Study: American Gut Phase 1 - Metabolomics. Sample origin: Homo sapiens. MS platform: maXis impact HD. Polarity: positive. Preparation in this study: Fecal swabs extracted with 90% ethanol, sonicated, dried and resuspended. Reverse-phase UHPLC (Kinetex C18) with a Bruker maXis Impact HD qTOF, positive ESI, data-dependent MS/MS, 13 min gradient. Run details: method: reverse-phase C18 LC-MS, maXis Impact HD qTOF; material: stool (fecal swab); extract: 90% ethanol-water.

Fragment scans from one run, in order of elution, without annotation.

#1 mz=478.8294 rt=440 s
peak	m/z	RelativeIntensity
1	81.0693	6
2	88.0474	10
3	89.0180	5
4	89.0576	15
5	97.0999	10
6	109.1003	10
7	133.0815	13
8	155.0979	6
9	162.0837	5
10	171.1333	9
11	175.0954	6
12	177.1147	5
13	188.1064	5
14	239.2367	7
15	283.2628	100
16	284.2690	27
17	289.9345	5
18	318.2386	6
19	361.3122	5
20	423.2275	6
21	453.2135	5
22	478.8287	5

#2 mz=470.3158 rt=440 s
peak	m/z	RelativeIntensity
1	84.0795	3
2	85.0985	6
3	89.0580	10
4	99.1207	4
5	113.1315	4
6	118.9778	3
7	131.0712	4
8	133.0864	10
9	159.0906	4
10	188.0699	9
11	188.1073	3
12	200.1226	3
13	205.0995	5
14	210.1167	6
15	239.2390	8
16	254.1362	3
17	283.2630	100
18	284.2659	24
19	340.2654	4
20	357.9860	4
21	377.2095	4
22	470.3143	10

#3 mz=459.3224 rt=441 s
peak	m/z	RelativeIntensity
1	87.0410	6
2	89.0582	15
3	124.0794	5
4	131.0668	3
5	133.0854	12
6	175.0953	5
7	177.1098	5
8	210.1174	4
9	216.1135	3
10	280.2733	4
11	283.2621	100
12	284.2652	27
13	311.3266	4
14	456.7788	4

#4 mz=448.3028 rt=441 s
peak	m/z	RelativeIntensity
1	83.0828	6
2	89.0572	14
3	98.9826	8
4	123.1154	10
5	133.0842	6
6	136.0761	13
7	139.0489	6
8	147.0445	6
9	151.1457	6
10	166.0931	7
11	182.0803	26
12	239.2368	16
13	240.2440	6
14	241.0731	7
15	283.2339	9
16	283.2640	100
17	284.2650	21
18	293.1917	6
19	329.1816	7
20	333.1830	9
21	387.3556	6
22	390.2690	8

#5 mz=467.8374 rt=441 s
peak	m/z	RelativeIntensity
1	83.0866	16
2	85.0878	8
3	89.0555	14
4	97.0981	7
5	121.1012	7
6	132.0748	9
7	133.0818	15
8	146.0611	13
9	159.0924	19
10	166.0859	9
11	177.1180	7
12	188.0674	15
13	188.1060	9
14	189.0766	8
15	199.1682	8
16	205.1002	41
17	229.1415	8
18	283.2643	100
19	301.0642	8
20	303.1208	8
21	414.3498	10
22	466.2874	32

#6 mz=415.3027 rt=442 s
peak	m/z	RelativeIntensity
1	89.0572	33
2	97.1024	18
3	104.0474	6
4	119.0823	6
5	123.1150	10
6	131.0684	11
7	133.0285	6
8	133.0851	31
9	137.1380	8
10	139.1567	8
11	149.1318	6
12	150.0569	15
13	151.1518	7
14	171.1392	6
15	177.1120	22
16	179.1730	7
17	221.1438	9
18	239.2489	10
19	283.2640	100
20	284.2719	10
21	355.2925	6
22	412.7633	7

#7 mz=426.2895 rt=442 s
peak	m/z	RelativeIntensity
1	85.1007	14
2	95.0828	20
3	166.0878	13
4	177.1108	51
5	201.1572	16
6	206.0186	17
7	239.2375	12
8	247.1975	23
9	283.2633	100
10	291.2668	18
11	322.3081	15
12	348.3259	19
13	411.3109	17
14	419.2240	12
15	423.8147	13
16	424.2157	20
17	424.3420	17

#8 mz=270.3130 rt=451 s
peak	m/z	RelativeIntensity
1	121.0988	7
2	133.0753	6
3	141.9648	5
4	226.2556	7
5	270.3158	100

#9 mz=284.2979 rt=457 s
peak	m/z	RelativeIntensity
1	85.1003	67
2	97.0990	70
3	113.9610	83
4	121.1022	67
5	125.0846	63
6	139.0925	77
7	163.1504	53
8	182.1540	100
9	191.1794	93
10	195.1239	77
11	200.2088	83
12	209.2137	53
13	265.2438	97
14	279.8458	73

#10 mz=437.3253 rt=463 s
peak	m/z	RelativeIntensity
1	98.9832	31
2	100.9812	1
3	111.1214	1
4	121.1022	2
5	123.1119	1
6	215.1842	2
7	217.1996	1
8	267.1734	1
9	280.2369	1
10	283.1249	2
11	294.1062	2
12	319.2931	1
13	339.2175	1
14	351.3207	1
15	360.0835	1
16	376.1212	1
17	380.7012	2
18	394.2268	1
19	406.1201	2
20	419.9810	2
21	421.1539	1
22	437.3231	100

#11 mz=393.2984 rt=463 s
peak	m/z	RelativeIntensity
1	86.0950	59
2	97.0990	9
3	111.0784	6
4	123.1183	6
5	132.1010	45
6	135.1119	6
7	189.1132	6
8	194.1917	7
9	216.0698	7
10	227.0346	5
11	228.1446	11
12	239.1189	6
13	267.0823	6
14	269.0841	6
15	291.2363	5
16	335.9746	7
17	349.1239	7
18	350.3480	9
19	377.2908	5
20	387.0032	7
21	391.3146	6
22	393.2969	100

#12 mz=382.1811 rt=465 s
peak	m/z	RelativeIntensity
1	81.0680	43
2	109.0993	52
3	157.0290	28
4	158.1078	28
5	181.0012	27
6	185.9861	27
7	210.0389	27
8	236.1757	30
9	250.0637	28
10	266.0585	46
11	282.2752	32
12	290.0832	30
13	300.7909	30
14	304.0935	75
15	305.0961	28
16	307.1208	28
17	309.1154	28
18	323.1085	29
19	323.3087	27
20	338.3408	100
21	363.3195	27
22	382.1812	42
